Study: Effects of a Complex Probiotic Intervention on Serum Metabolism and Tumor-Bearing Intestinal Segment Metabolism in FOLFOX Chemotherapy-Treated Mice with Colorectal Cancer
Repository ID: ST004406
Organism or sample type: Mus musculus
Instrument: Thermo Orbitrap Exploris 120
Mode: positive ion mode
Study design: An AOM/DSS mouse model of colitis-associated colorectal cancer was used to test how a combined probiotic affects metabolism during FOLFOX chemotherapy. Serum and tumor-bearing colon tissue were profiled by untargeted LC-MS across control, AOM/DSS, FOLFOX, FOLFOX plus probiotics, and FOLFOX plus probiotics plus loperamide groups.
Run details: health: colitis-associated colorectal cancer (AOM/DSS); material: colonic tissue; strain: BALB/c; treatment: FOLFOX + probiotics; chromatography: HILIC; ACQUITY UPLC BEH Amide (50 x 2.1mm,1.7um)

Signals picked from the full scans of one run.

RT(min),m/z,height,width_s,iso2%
2.52,146.060,1.7e6,3,-
2.52,255.119,1.6e6,5,11
2.52,173.081,1.6e6,3,-
2.52,170.060,1.3e6,3,-
2.52,264.126,1.3e6,3,-
2.52,342.170,1.2e6,3,-
2.52,345.187,1.2e6,3,-
2.52,159.092,1.1e6,3,-
2.52,446.203,1.1e6,3,-
2.52,85.028,1.0e6,3,-
2.52,254.136,1.0e6,3,-
2.52,444.318,8.8e5,3,-
2.52,326.193,8.7e5,3,-
2.52,416.261,8.5e5,3,-
2.52,198.974,8.1e5,3,-
2.52,85.030,8.0e5,3,-
2.52,271.097,6.3e5,3,-
2.52,176.066,6.2e5,5,-
2.52,252.102,5.3e5,4,-
2.52,173.128,5.2e5,4,-
2.52,230.070,5.0e5,4,-
2.52,71.049,4.2e5,3,-
2.52,249.061,4.0e5,3,-
2.52,375.224,3.8e5,3,-
2.52,236.124,3.8e5,4,-
2.52,144.081,3.6e5,3,-
2.52,250.038,3.2e5,3,-
2.52,419.280,3.0e5,3,-
2.52,704.578,3.0e5,7,-
2.52,279.049,2.8e5,5,-
2.52,361.165,2.7e5,3,-
2.52,810.600,2.6e5,7,-
2.52,198.160,2.6e5,7,-
2.52,384.395,2.6e5,3,-
2.52,71.050,2.6e5,3,-
2.52,288.070,2.5e5,6,-
2.52,349.101,2.4e5,3,-
2.53,192.065,1.8e6,3,-
2.53,320.127,1.4e6,3,-
2.53,290.196,1.3e6,3,-
2.53,430.266,1.0e6,3,-
2.53,221.095,8.8e5,3,-
2.53,174.055,4.8e5,4,-
2.53,633.357,4.7e5,4,-
2.53,207.080,4.7e5,3,-
2.53,86.100,4.6e5,3,-
2.53,162.055,4.4e5,7,-
2.53,231.091,4.1e5,5,-
2.53,342.109,3.8e5,3,-
2.53,134.114,3.2e5,3,-
2.53,358.083,2.8e5,3,-
2.53,258.137,2.7e5,3,-
2.54,202.107,3.0e6,3,-
2.54,229.155,2.3e6,8,-
2.54,184.097,1.4e6,3,-
2.54,142.134,1.3e6,5,-
2.54,199.001,9.7e5,19,-
2.54,373.182,8.1e5,3,-
2.54,403.143,7.5e5,3,-
2.54,160.097,7.0e5,3,-
2.54,203.150,6.1e5,7,-
2.54,407.167,4.3e5,3,-
2.54,125.107,4.3e5,11,-
2.54,100.095,3.7e5,8,-
2.54,159.149,2.8e5,3,-
2.54,259.104,2.7e5,5,-
2.55,191.150,1.6e6,2,-
2.55,299.091,7.5e5,3,-
2.55,264.082,4.2e5,3,-
2.55,302.110,3.7e5,4,-
2.55,280.056,3.4e5,3,-
2.55,283.114,2.8e5,3,-
2.56,247.176,2.3e6,3,-
2.56,280.129,1.6e6,3,-
2.56,261.192,1.1e6,3,-
2.56,205.166,9.3e5,3,-
2.56,216.170,6.8e5,3,-
2.56,245.161,5.0e5,3,-
2.56,130.086,3.8e5,3,-
2.57,352.244,2.4e6,2,-
2.57,216.054,2.2e6,3,-
2.57,200.077,2.0e6,3,-
2.57,158.040,1.3e6,3,-
2.57,266.204,1.1e6,3,-
2.57,118.052,9.6e5,2,-
2.57,157.045,8.0e5,3,-
2.57,241.103,5.5e5,2,-
2.57,202.074,3.7e5,3,-
2.60,222.183,9.3e5,4,-
2.62,296.218,2.6e5,3,-
2.63,394.115,1.3e6,4,-
2.63,243.183,1.1e6,5,-
2.63,205.044,8.6e5,7,-
2.63,468.205,5.8e5,3,-
2.63,427.023,5.5e5,3,-
2.63,416.261,5.4e5,3,-
2.63,378.137,5.4e5,4,-
2.63,411.050,5.3e5,4,-
2.63,326.193,4.6e5,5,-
2.63,490.187,4.3e5,3,-
2.63,162.076,3.7e5,3,-
2.64,270.202,3.3e6,5,-
2.64,104.114,2.6e6,7,-
2.64,214.093,7.8e5,5,-
2.64,342.170,5.3e5,5,-
2.64,307.122,4.7e5,4,-
2.64,416.096,3.1e5,3,-
2.64,293.079,2.4e5,5,-
2.65,159.149,2.1e6,3,-
2.65,104.099,1.6e6,5,-
2.65,148.114,1.1e6,13,-
2.65,221.018,6.1e5,8,-
2.65,555.310,2.5e5,3,-
2.66,236.074,6.7e5,5,-
2.66,329.128,3.3e5,3,-
2.66,147.118,3.0e5,11,-
2.66,294.145,2.9e5,2,-
2.66,237.090,2.6e5,3,-
2.67,168.025,5.2e5,9,-
2.67,620.346,3.0e5,3,-
2.69,247.111,1.2e6,4,-
2.69,260.197,8.1e5,5,-
2.69,506.278,6.9e5,3,-
2.69,158.067,6.6e5,8,-
2.69,408.311,4.1e5,3,-
2.69,399.272,3.9e5,5,-
2.70,265.077,6.8e5,5,-
2.70,281.054,3.5e5,5,-
2.70,253.118,3.0e5,3,-
2.71,89.035,2.0e6,7,-
2.71,279.134,1.1e6,3,-
2.71,191.081,8.4e5,5,-
2.71,76.076,6.8e5,3,-
2.71,180.049,5.5e5,4,-
2.71,117.048,5.4e5,8,-
2.71,176.139,5.4e5,7,-
2.71,196.023,4.7e5,5,-
2.71,354.107,4.4e5,3,-
2.71,199.101,3.8e5,9,-
2.71,370.084,3.6e5,3,-
2.71,182.075,3.0e5,6,-
2.71,452.174,2.4e5,3,-
2.72,321.079,2.2e6,3,18
2.72,337.056,2.2e6,3,-
2.72,470.130,1.7e6,3,-
2.72,248.026,1.0e6,4,-
2.72,230.139,1.0e6,3,-
2.72,343.061,1.0e6,3,-
2.72,322.055,7.2e5,6,-
2.72,359.037,7.1e5,3,-
2.72,229.032,6.4e5,4,-
2.72,151.058,6.4e5,4,-
2.72,102.055,5.8e5,5,-
2.72,263.074,5.4e5,5,-
2.72,221.092,5.3e5,3,-
2.72,307.044,5.2e5,5,-
2.72,162.055,4.5e5,5,-
2.72,265.999,4.5e5,3,-
2.72,270.059,4.3e5,5,-
2.72,306.214,3.7e5,3,-
2.72,412.071,3.5e5,3,-
2.72,288.203,3.4e5,3,-
2.72,362.086,3.4e5,3,-
2.72,213.054,3.1e5,4,-
2.72,1089.178,3.1e5,3,-
2.72,177.134,3.0e5,3,-
2.72,444.013,2.9e5,3,-
2.72,355.029,2.7e5,3,-
2.73,240.121,2.7e6,3,-
2.73,219.136,2.7e6,3,-
2.73,247.176,1.9e6,5,-
2.73,159.065,1.5e6,3,-
2.73,254.031,1.4e6,5,17
2.73,85.028,9.7e5,3,-
2.73,194.022,9.6e5,3,-
2.73,158.012,9.3e5,9,-
2.73,85.030,8.9e5,2,-
2.73,256.095,8.5e5,3,-
2.73,345.250,8.5e5,4,-
2.73,184.003,6.7e5,9,-
2.73,270.006,6.5e5,5,-
2.73,138.055,6.5e5,3,-
2.73,300.129,5.4e5,3,-
2.73,330.202,3.7e5,5,-
2.73,235.023,3.5e5,4,-
2.73,397.079,3.0e5,3,-
2.73,395.229,3.0e5,2,-
2.73,492.112,2.9e5,3,-
2.73,314.009,2.8e5,3,-
2.73,158.973,2.8e5,9,-
2.73,272.982,2.6e5,3,-
2.73,266.054,2.6e5,5,-
2.73,257.006,2.6e5,4,-
2.74,260.160,2.8e6,3,-
2.74,142.035,2.1e6,9,14
2.74,161.071,1.5e6,6,-
2.74,269.113,1.0e6,3,-
2.74,298.116,5.1e5,3,-
2.74,286.108,4.9e5,3,-
2.74,228.098,3.0e5,7,-
2.74,206.078,2.6e5,10,-
2.74,291.070,2.5e5,5,-
2.75,189.123,2.8e6,3,-
2.75,190.097,2.0e6,6,-
2.75,167.048,1.9e6,21,-
2.75,166.051,1.4e6,10,11
2.75,175.108,1.3e6,3,-
2.75,199.999,8.3e5,10,-
2.75,200.997,7.2e5,9,-
2.75,98.975,4.3e5,9,-
2.75,245.150,2.6e5,3,-
2.75,263.061,2.5e5,7,-
2.76,127.098,3.3e6,9,-
2.76,202.119,3.3e6,9,-
2.76,124.024,2.0e6,9,-
2.76,199.001,1.5e6,9,-
2.76,200.023,6.9e5,8,-
2.76,184.046,6.7e5,9,-
2.76,112.050,4.9e5,14,-
2.76,89.071,4.4e5,7,-
2.76,122.081,4.1e5,15,-
2.76,128.082,3.1e5,11,-
2.76,140.093,2.9e5,7,-
2.76,141.005,2.7e5,8,-
2.76,144.113,2.6e5,9,-
2.76,138.041,2.5e5,11,-
2.76,157.083,2.4e5,8,-
2.76,241.050,2.4e5,4,-
2.77,99.092,3.0e6,17,-
2.77,168.090,2.1e6,4,-
2.77,89.107,9.0e5,13,-
2.77,142.134,8.5e5,15,-
2.77,331.234,7.3e5,3,-
2.77,173.140,7.2e5,3,-
2.77,128.107,6.3e5,2,-
2.77,130.050,6.2e5,5,-
2.77,412.171,5.4e5,3,-
2.77,117.102,4.1e5,8,-
2.77,428.301,4.0e5,3,-
2.77,125.107,3.9e5,12,-
2.77,88.087,3.9e5,12,-
2.77,136.062,3.4e5,11,-
2.77,84.044,3.4e5,5,-
2.77,405.159,3.3e5,3,-
2.77,232.041,2.4e5,9,-
2.79,303.145,2.4e6,9,-
2.79,189.018,1.2e6,11,-
2.79,314.032,1.2e6,9,-
2.79,205.118,1.1e6,5,-
2.79,525.102,8.4e5,3,-
2.79,111.055,4.9e5,12,-
2.79,156.077,4.4e5,8,-
2.79,236.131,4.2e5,3,-
2.79,203.150,3.8e5,15,-
2.79,207.028,3.0e5,9,-
2.79,292.075,3.0e5,12,-
2.79,220.108,2.4e5,11,-
2.80,246.133,2.3e6,3,-
2.80,237.098,5.3e5,5,-
2.80,286.176,5.0e5,3,-
2.80,582.546,4.6e5,6,-
2.80,342.156,3.5e5,5,-
2.80,332.517,3.1e5,5,-
2.81,1018.151,3.2e6,3,40
2.81,542.289,3.2e6,3,-
2.81,228.109,2.3e6,4,-
2.81,893.136,2.2e6,3,38
2.81,768.122,2.1e6,3,29
2.81,697.101,1.8e6,3,-
2.81,830.628,1.7e6,3,26
2.81,127.021,1.6e6,5,-
2.81,148.004,1.6e6,9,-
2.81,1143.166,1.5e6,3,49
2.81,108.011,1.4e6,5,-
2.81,884.622,1.3e6,3,36
2.81,955.643,1.2e6,3,-
2.81,822.116,1.1e6,3,-
2.81,1080.657,7.8e5,3,-
2.81,831.130,7.5e5,3,-
2.81,127.019,7.4e5,3,-
2.81,697.602,7.3e5,3,-
2.81,643.107,7.2e5,3,-
2.81,956.144,6.7e5,3,-
2.81,163.978,6.7e5,9,-
2.81,947.130,6.1e5,3,-
2.81,630.073,6.0e5,3,-
2.81,948.129,5.9e5,3,-
2.81,893.636,5.9e5,3,-
2.81,393.078,5.9e5,3,-
2.81,1009.637,5.7e5,3,-
2.81,885.123,5.5e5,3,-
2.81,688.587,5.2e5,3,-
2.81,768.622,5.1e5,3,-
2.81,505.057,4.9e5,3,-
2.81,1143.666,4.7e5,3,-
2.81,824.587,4.6e5,3,33
2.81,1081.159,4.6e5,3,-
2.81,813.603,4.1e5,3,-
2.81,762.080,3.9e5,4,-
2.81,83.455,3.4e5,3,-
2.81,638.065,3.4e5,5,-
2.81,1010.138,3.0e5,3,-
2.81,832.576,2.9e5,4,-
2.81,770.069,2.7e5,4,-
2.82,246.145,2.0e6,3,-
2.82,699.574,7.6e5,4,-
2.82,190.082,5.4e5,4,-
2.82,243.134,5.1e5,3,-
2.82,116.082,4.3e5,12,-
2.82,148.060,3.3e5,6,-
2.82,300.192,2.9e5,3,-
2.82,824.113,2.6e5,3,-
2.83,168.044,1.7e6,3,-
2.83,395.024,1.6e6,7,-
2.83,207.080,1.4e6,3,-
2.83,574.558,7.6e5,5,-
2.83,270.010,7.6e5,6,-
2.83,575.556,6.0e5,6,-
2.83,201.087,5.1e5,3,-
2.83,396.023,5.0e5,7,-
2.83,457.532,4.3e5,6,-
2.83,520.039,4.3e5,6,-
2.83,183.043,3.3e5,4,-
2.84,387.036,3.0e6,7,-
2.84,294.090,2.1e6,3,-
2.84,127.123,1.9e6,10,-
2.84,274.165,1.8e6,3,-
2.84,398.020,1.4e6,9,25
2.84,388.034,1.3e6,7,-
2.84,551.299,1.3e6,3,-
2.84,230.044,1.2e6,9,-
2.84,304.198,9.5e5,4,-
2.84,84.081,8.3e5,12,-
2.84,395.525,3.1e5,7,-
2.84,160.097,2.7e5,10,-
2.85,398.203,2.6e6,3,-
2.85,276.101,9.5e5,3,-
2.85,648.057,9.4e5,7,33
2.85,513.299,5.9e5,3,-
2.85,360.220,4.7e5,3,-
2.85,789.048,4.0e5,7,-
2.85,718.553,3.7e5,3,-
2.85,710.566,3.0e5,4,-
2.85,898.085,2.9e5,6,-
2.85,101.071,2.9e5,11,-
2.85,512.050,2.9e5,7,-
2.85,914.062,2.6e5,5,-
2.85,656.044,2.5e5,3,-
2.86,398.033,1.7e6,9,10
2.86,773.077,1.7e6,7,37
2.86,204.995,1.6e6,7,-
2.86,523.048,1.6e6,8,-
2.86,618.145,1.5e6,3,-
2.86,413.997,1.4e6,9,14
2.86,137.070,1.1e6,3,-
2.86,743.159,1.0e6,3,-
2.86,325.162,9.9e5,4,-
2.86,539.021,7.8e5,8,-
2.86,147.113,7.6e5,9,-
2.86,331.234,6.3e5,7,-
2.86,273.006,5.3e5,6,-
2.86,868.174,4.9e5,3,-
2.86,474.252,3.8e5,5,-
2.86,331.197,3.4e5,3,-
2.86,402.048,3.4e5,3,-
2.86,525.045,3.1e5,5,-
2.86,765.141,2.9e5,3,-
2.86,585.551,2.6e5,3,-
2.87,265.070,1.1e6,3,17
2.87,330.010,9.9e5,7,-
2.87,246.022,9.7e5,11,-
2.87,377.182,6.6e5,3,-
2.87,481.258,6.2e5,3,-
2.87,119.084,6.1e5,4,-
2.87,200.077,6.1e5,3,-
2.87,288.983,6.0e5,7,-
2.87,390.085,4.6e5,3,-
2.87,241.103,4.4e5,4,-
2.87,253.067,3.9e5,3,-
2.87,234.027,3.9e5,3,-
2.87,326.207,2.7e5,6,-
2.87,176.164,2.6e5,3,-
2.88,472.327,1.4e6,3,-
2.88,233.113,7.3e5,2,-
2.88,219.097,5.5e5,3,-
2.88,241.079,4.7e5,3,-
2.88,371.265,4.5e5,6,-
2.88,148.097,4.5e5,6,-
2.88,222.059,2.7e5,5,-
2.90,124.024,1.8e6,9,-
2.90,479.242,1.2e6,3,-
2.90,242.150,1.1e6,4,-
2.90,278.117,7.7e5,3,-
2.90,184.045,6.8e5,10,-
2.90,200.023,6.7e5,10,-
2.90,264.101,6.7e5,3,-
2.90,131.094,5.2e5,13,-
2.90,130.091,4.3e5,11,-
2.90,98.975,3.8e5,9,-
2.90,420.017,3.4e5,5,-
